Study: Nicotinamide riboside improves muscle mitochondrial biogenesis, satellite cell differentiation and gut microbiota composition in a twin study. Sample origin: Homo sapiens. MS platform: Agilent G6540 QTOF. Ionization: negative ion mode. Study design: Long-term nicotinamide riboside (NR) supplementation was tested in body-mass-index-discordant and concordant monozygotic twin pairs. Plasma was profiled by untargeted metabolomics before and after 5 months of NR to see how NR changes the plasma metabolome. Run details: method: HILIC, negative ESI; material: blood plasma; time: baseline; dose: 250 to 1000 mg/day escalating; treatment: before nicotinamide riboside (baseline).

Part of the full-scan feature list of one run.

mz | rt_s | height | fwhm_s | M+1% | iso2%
642.998 | 565 | 8.1e2 | 24 | - | -
484.998 | 567 | 8.4e2 | 23 | - | -
456.997 | 567 | 8.9e2 | 10 | - | -
292.987 | 567 | 8.7e2 | 6 | - | -
338.990 | 568 | 9.0e2 | 8 | - | -
336.991 | 568 | 8.9e2 | 32 | - | -
514.996 | 568 | 8.9e2 | 28 | - | -
533.001 | 569 | 9.0e2 | 6 | - | -
390.998 | 570 | 1.1e3 | 106 | - | -
416.994 | 570 | 8.8e2 | 7 | - | -
404.997 | 570 | 8.6e2 | 11 | - | -
540.992 | 570 | 8.4e2 | 6 | - | -
326.991 | 571 | 1.1e3 | 47 | - | -
408.997 | 571 | 9.3e2 | 12 | - | -
490.990 | 571 | 8.8e2 | 4 | - | -
406.996 | 571 | 8.3e2 | 12 | - | -
464.997 | 571 | 8.2e2 | 36 | - | -
461.003 | 572 | 8.3e2 | 4 | - | -
268.986 | 572 | 9.9e2 | 9 | - | -
439.002 | 572 | 8.2e2 | 5 | - | -
368.996 | 573 | 1.2e3 | 10 | - | -
374.989 | 573 | 1.1e3 | 11 | - | -
516.995 | 573 | 9.6e2 | 29 | - | -
564.998 | 573 | 9.4e2 | 27 | - | -
294.987 | 575 | 9.9e2 | 15 | - | -
180.973 | 575 | 9.0e2 | 12 | - | -
406.992 | 575 | 1.0e3 | 9 | - | -
300.993 | 575 | 9.3e2 | 15 | - | -
404.995 | 576 | 8.1e2 | 6 | - | -
473.000 | 576 | 1.1e3 | 15 | - | -
418.995 | 576 | 1.0e3 | 39 | - | -
358.995 | 576 | 9.3e2 | 19 | - | -
436.995 | 576 | 8.5e2 | 5 | - | -
488.993 | 577 | 8.5e2 | 3 | - | -
386.989 | 577 | 8.3e2 | 10 | - | -
318.984 | 577 | 8.1e2 | 13 | - | -
490.996 | 578 | 9.0e2 | 72 | - | -
268.989 | 578 | 9.6e2 | 6 | - | -
633.000 | 579 | 1.0e3 | 7 | - | -
607.000 | 579 | 8.3e2 | 28 | - | -
508.995 | 579 | 8.2e2 | 29 | - | -
308.997 | 580 | 9.9e2 | 18 | - | -
538.999 | 580 | 8.7e2 | 24 | - | -
579.002 | 580 | 8.2e2 | 31 | - | -
396.993 | 582 | 9.2e2 | 48 | - | -
614.997 | 582 | 8.6e2 | 12 | - | -
432.998 | 582 | 8.6e2 | 16 | - | -
567.000 | 582 | 8.5e2 | 27 | - | -
759.004 | 583 | 8.5e2 | 8 | - | -
552.993 | 583 | 8.2e2 | 7 | - | -
520.999 | 583 | 8.1e2 | 12 | - | -
244.987 | 583 | 1.1e3 | 23 | - | -
466.998 | 583 | 8.9e2 | 43 | - | -
537.002 | 583 | 8.7e2 | 28 | - | -
406.986 | 583 | 8.6e2 | 3 | - | -
324.993 | 584 | 1.0e3 | 31 | - | -
350.992 | 584 | 1.0e3 | 9 | - | -
456.994 | 584 | 9.6e2 | 19 | - | -
322.994 | 584 | 9.5e2 | 14 | - | -
376.990 | 584 | 9.0e2 | 24 | - | -
448.998 | 585 | 8.8e2 | 49 | - | -
440.992 | 586 | 9.6e2 | 5 | - | -
550.995 | 586 | 8.5e2 | 31 | - | -
392.987 | 586 | 8.5e2 | 12 | - | -
520.994 | 587 | 9.5e2 | 7 | - | -
674.997 | 587 | 8.4e2 | 12 | - | -
458.993 | 587 | 9.9e2 | 17 | - | -
374.991 | 588 | 1.0e3 | 15 | - | -
384.989 | 588 | 8.2e2 | 9 | - | -
226.995 | 589 | 1.3e3 | 22 | - | -
619.004 | 589 | 8.6e2 | 10 | - | -
593.000 | 589 | 8.6e2 | 14 | - | -
621.003 | 589 | 8.4e2 | 2 | - | -
413.001 | 589 | 8.1e2 | 11 | - | -
408.995 | 589 | 9.9e2 | 16 | - | -
334.992 | 589 | 9.0e2 | 12 | - | -
613.010 | 590 | 9.5e2 | 6 | - | -
314.991 | 590 | 9.2e2 | 34 | - | -
388.992 | 591 | 1.0e3 | 4 | - | -
583.002 | 591 | 8.1e2 | 7 | - | -
276.993 | 592 | 1.0e3 | 12 | - | -
548.996 | 592 | 9.6e2 | 15 | - | -
528.994 | 592 | 9.0e2 | 21 | - | -
386.991 | 592 | 8.3e2 | 33 | - | -
573.003 | 593 | 8.7e2 | 11 | - | -
340.999 | 594 | 9.1e2 | 7 | - | -
350.992 | 595 | 9.1e2 | 15 | - | -
506.997 | 595 | 9.1e2 | 20 | - | -
306.999 | 595 | 8.2e2 | 7 | - | -
332.998 | 595 | 8.2e2 | 40 | - | -
268.987 | 596 | 1.2e3 | 17 | - | -
631.004 | 596 | 8.3e2 | 9 | - | -
482.996 | 596 | 8.2e2 | 12 | - | -
549.000 | 597 | 9.5e2 | 13 | - | -
678.997 | 597 | 8.3e2 | 8 | - | -
230.989 | 598 | 9.7e2 | 18 | - | -
418.996 | 598 | 9.2e2 | 9 | - | -
440.996 | 598 | 1.1e3 | 26 | - | -
610.998 | 598 | 9.7e2 | 10 | - | -
262.995 | 599 | 9.0e2 | 7 | - | -
334.993 | 599 | 8.7e2 | 5 | - | -
406.993 | 600 | 9.2e2 | 24 | - | -
530.997 | 600 | 9.0e2 | 21 | - | -
340.997 | 600 | 8.4e2 | 7 | - | -
119.036 | 600 | 1.1e3 | 13 | - | -
572.994 | 600 | 9.1e2 | 11 | - | -
322.994 | 600 | 8.7e2 | 15 | - | -
372.989 | 600 | 8.1e2 | 12 | - | -
394.996 | 601 | 8.3e2 | 10 | - | -
697.003 | 602 | 8.7e2 | 21 | - | -
835.001 | 602 | 8.2e2 | 9 | - | -
763.002 | 603 | 8.6e2 | 30 | - | -
432.996 | 603 | 8.2e2 | 28 | - | -
384.994 | 603 | 8.1e2 | 10 | - | -
546.999 | 604 | 8.4e2 | 17 | - | -
713.002 | 604 | 8.1e2 | 65 | - | -
569.001 | 605 | 8.9e2 | 9 | - | -
516.996 | 605 | 9.2e2 | 39 | - | -
454.998 | 605 | 9.0e2 | 44 | - | -
326.990 | 606 | 1.1e3 | 5 | - | -
564.996 | 606 | 9.1e2 | 23 | - | -
320.997 | 607 | 8.6e2 | 20 | - | -
417.000 | 608 | 8.2e2 | 6 | - | -
486.992 | 609 | 9.0e2 | 5 | - | -
468.997 | 609 | 8.8e2 | 11 | - | -
402.997 | 609 | 8.4e2 | 15 | - | -
541.001 | 609 | 8.7e2 | 7 | - | -
226.996 | 611 | 9.2e2 | 8 | - | -
358.995 | 611 | 1.2e3 | 40 | - | -
436.993 | 611 | 9.1e2 | 18 | - | -
504.992 | 611 | 8.3e2 | 4 | - | -
500.995 | 612 | 8.2e2 | 13 | - | -
250.995 | 612 | 9.5e2 | 21 | - | -
262.993 | 613 | 8.4e2 | 12 | - | -
276.995 | 614 | 1.3e3 | 18 | - | -
588.999 | 614 | 9.4e2 | 22 | - | -
466.995 | 614 | 8.8e2 | 12 | - | -
587.003 | 614 | 8.2e2 | 38 | - | -
376.990 | 614 | 9.4e2 | 19 | - | -
473.003 | 615 | 1.1e3 | 10 | - | -
334.995 | 616 | 8.2e2 | 9 | - | -
677.002 | 616 | 8.1e2 | 6 | - | -
308.999 | 617 | 1.1e3 | 34 | - | -
551.003 | 617 | 9.4e2 | 8 | - | -
619.001 | 617 | 8.2e2 | 28 | - | -
508.997 | 617 | 8.8e2 | 7 | - | -
474.998 | 617 | 8.5e2 | 12 | - | -
401.000 | 619 | 8.4e2 | 6 | - | -
339.006 | 619 | 8.3e2 | 4 | - | -
714.997 | 619 | 8.2e2 | 4 | - | -
701.003 | 619 | 8.3e2 | 20 | - | -
577.005 | 620 | 9.3e2 | 10 | - | -
430.995 | 620 | 8.9e2 | 13 | - | -
484.991 | 620 | 8.4e2 | 4 | - | -
446.994 | 620 | 8.2e2 | 15 | - | -
697.000 | 621 | 8.7e2 | 12 | - | -
230.987 | 621 | 8.1e2 | 6 | - | -
452.996 | 622 | 8.3e2 | 31 | - | -
434.992 | 622 | 8.1e2 | 8 | - | -
356.994 | 623 | 1.1e3 | 56 | - | -
438.999 | 623 | 9.2e2 | 7 | - | -
540.991 | 623 | 8.8e2 | 17 | - | -
554.998 | 623 | 8.3e2 | 61 | - | -
465.000 | 623 | 8.1e2 | 4 | - | -
536.994 | 624 | 9.1e2 | 9 | - | -
390.995 | 624 | 9.1e2 | 29 | - | -
228.990 | 624 | 8.6e2 | 17 | - | -
529.003 | 624 | 8.5e2 | 15 | - | -
611.006 | 624 | 8.3e2 | 10 | - | -
338.998 | 625 | 8.9e2 | 8 | - | -
538.996 | 625 | 8.1e2 | 22 | - | -
400.992 | 625 | 9.6e2 | 11 | - | -
386.995 | 625 | 8.6e2 | 15 | - | -
597.002 | 625 | 8.3e2 | 5 | - | -
534.993 | 627 | 8.7e2 | 12 | - | -
426.992 | 627 | 8.2e2 | 35 | - | -
486.998 | 627 | 9.1e2 | 15 | - | -
564.995 | 627 | 8.6e2 | 17 | - | -
570.999 | 627 | 8.5e2 | 18 | - | -
450.995 | 628 | 8.9e2 | 22 | - | -
230.989 | 628 | 9.0e2 | 16 | - | -
472.996 | 629 | 9.0e2 | 28 | - | -
360.993 | 629 | 8.4e2 | 8 | - | -
262.995 | 629 | 8.2e2 | 9 | - | -
294.984 | 630 | 1.1e3 | 10 | - | -
370.994 | 630 | 9.1e2 | 6 | - | -
406.992 | 630 | 8.3e2 | 7 | - | -
326.994 | 630 | 8.2e2 | 5 | - | -
572.995 | 630 | 8.6e2 | 35 | - | -
540.995 | 630 | 8.5e2 | 15 | - | -
338.991 | 631 | 8.4e2 | 8 | - | -
567.003 | 631 | 8.8e2 | 18 | - | -
416.995 | 631 | 8.6e2 | 15 | - | -
356.997 | 633 | 9.8e2 | 18 | - | -
418.996 | 634 | 1.0e3 | 10 | - | -
434.994 | 634 | 8.9e2 | 9 | - | -
314.990 | 634 | 1.1e3 | 22 | - | -
505.000 | 634 | 1.0e3 | 18 | - | -
423.000 | 634 | 9.3e2 | 19 | - | -
500.998 | 634 | 8.3e2 | 21 | - | -
